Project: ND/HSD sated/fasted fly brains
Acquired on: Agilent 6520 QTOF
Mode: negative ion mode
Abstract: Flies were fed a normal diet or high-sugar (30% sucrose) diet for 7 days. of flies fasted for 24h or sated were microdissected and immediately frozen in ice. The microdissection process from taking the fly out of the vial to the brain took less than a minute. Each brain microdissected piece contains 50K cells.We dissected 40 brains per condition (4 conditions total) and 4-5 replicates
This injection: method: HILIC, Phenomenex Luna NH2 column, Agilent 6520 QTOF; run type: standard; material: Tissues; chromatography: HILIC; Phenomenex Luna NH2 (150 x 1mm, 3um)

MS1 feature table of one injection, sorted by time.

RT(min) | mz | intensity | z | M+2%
3.79 | 807.989 | 8.4e2 | - | -
3.79 | 286.102 | 5.1e2 | - | -
3.80 | 110.976 | 5.4e2 | - | -
3.80 | 233.042 | 5.1e2 | - | -
3.82 | 177.044 | 1.1e3 | - | -
3.82 | 395.247 | 7.7e2 | - | -
3.82 | 235.181 | 7.7e2 | - | -
3.82 | 426.130 | 5.1e2 | - | -
3.84 | 261.059 | 9.2e2 | - | -
3.84 | 212.915 | 5.4e2 | - | -
3.85 | 321.210 | 1.3e3 | - | -
3.85 | 351.221 | 1.2e3 | - | -
3.85 | 465.299 | 8.9e2 | - | -
3.85 | 439.273 | 5.8e2 | - | -
3.85 | 466.306 | 5.2e2 | - | -
3.87 | 794.011 | 6.3e2 | - | -
3.89 | 336.897 | 6.9e2 | - | -
3.90 | 177.041 | 8.2e2 | - | -
3.92 | 211.065 | 5.4e2 | - | -
3.92 | 287.912 | 5.1e2 | - | -
3.94 | 337.207 | 1.3e3 | - | -
3.94 | 1042.042 | 1.1e3 | - | -
3.94 | 969.002 | 7.0e2 | - | -
3.94 | 195.045 | 6.4e2 | - | -
3.94 | 908.052 | 5.5e2 | - | -
3.95 | 199.171 | 6.8e2 | - | -
3.97 | 134.047 | 1.4e3 | - | -
3.97 | 248.045 | 1.2e3 | - | -
3.97 | 288.992 | 9.0e2 | - | -
3.97 | 275.106 | 5.4e2 | - | -
3.99 | 381.231 | 9.5e2 | - | -
3.99 | 377.237 | 8.9e2 | - | -
3.99 | 205.160 | 5.6e2 | - | -
3.99 | 727.986 | 5.3e2 | - | -
4.00 | 294.180 | 8.1e2 | - | -
4.00 | 1042.032 | 7.7e2 | - | -
4.00 | 150.937 | 6.2e2 | - | -
4.02 | 323.191 | 7.3e2 | - | -
4.02 | 464.270 | 7.2e2 | - | -
4.04 | 1034.991 | 1.0e3 | - | -
4.04 | 250.145 | 7.1e2 | - | -
4.05 | 285.048 | 1.1e3 | - | -
4.07 | 353.202 | 8.7e2 | - | -
4.07 | 335.200 | 5.9e2 | - | -
4.07 | 367.213 | 5.4e2 | - | -
4.07 | 423.420 | 5.2e2 | - | -
4.07 | 429.129 | 5.1e2 | - | -
4.07 | 258.923 | 5.1e2 | - | -
4.07 | 271.083 | 5.0e2 | - | -
4.08 | 112.985 | 6.5e2 | - | -
4.08 | 350.209 | 6.1e2 | - | -
4.10 | 464.268 | 7.0e2 | - | -
4.10 | 212.074 | 6.4e2 | - | -
4.10 | 135.969 | 6.0e2 | - | -
4.10 | 395.389 | 5.8e2 | - | -
4.10 | 1016.981 | 5.5e2 | - | -
4.12 | 261.059 | 9.5e2 | - | -
4.12 | 397.229 | 5.2e2 | - | -
4.12 | 118.980 | 5.2e2 | - | -
4.13 | 279.165 | 8.6e2 | - | -
4.13 | 129.092 | 5.2e2 | - | -
4.15 | 309.173 | 1.1e3 | - | -
4.15 | 253.019 | 6.9e2 | - | -
4.15 | 121.031 | 6.9e2 | - | -
4.17 | 352.855 | 6.2e2 | - | -
4.18 | 89.025 | 1.4e3 | - | -
4.18 | 313.039 | 1.2e3 | - | -
4.18 | 191.056 | 6.5e2 | - | -
4.20 | 391.018 | 1.1e3 | 1 | -
4.20 | 156.945 | 1.0e3 | - | -
4.20 | 340.201 | 5.3e2 | - | -
4.20 | 139.005 | 5.1e2 | - | -
4.22 | 210.070 | 7.9e2 | - | -
4.22 | 381.374 | 7.9e2 | - | -
4.22 | 1031.974 | 7.5e2 | - | -
4.22 | 605.997 | 7.2e2 | - | -
4.22 | 199.172 | 5.9e2 | - | -
4.22 | 121.028 | 5.7e2 | - | -
4.22 | 998.009 | 5.3e2 | - | -
4.23 | 653.298 | 1.1e3 | 1 | -
4.27 | 426.128 | 7.9e2 | - | -
4.30 | 367.359 | 1.2e3 | - | -
4.30 | 205.159 | 5.6e2 | - | -
4.30 | 121.031 | 5.1e2 | - | -
4.32 | 241.217 | 6.0e2 | - | -
4.33 | 234.925 | 5.9e2 | - | -
4.37 | 245.183 | 7.4e2 | - | -
4.37 | 290.989 | 6.5e2 | - | -
4.37 | 194.936 | 5.8e2 | - | -
4.37 | 727.992 | 5.7e2 | - | -
4.38 | 352.858 | 6.9e2 | - | -
4.38 | 113.024 | 5.4e2 | - | -
4.42 | 233.923 | 7.5e2 | - | -
4.42 | 149.045 | 6.1e2 | - | -
4.42 | 339.198 | 5.3e2 | - | -
4.42 | 263.046 | 5.3e2 | - | -
4.43 | 391.013 | 1.1e3 | - | -
4.43 | 156.947 | 7.8e2 | - | -
4.43 | 253.022 | 5.6e2 | - | -
4.43 | 535.260 | 5.5e2 | - | -
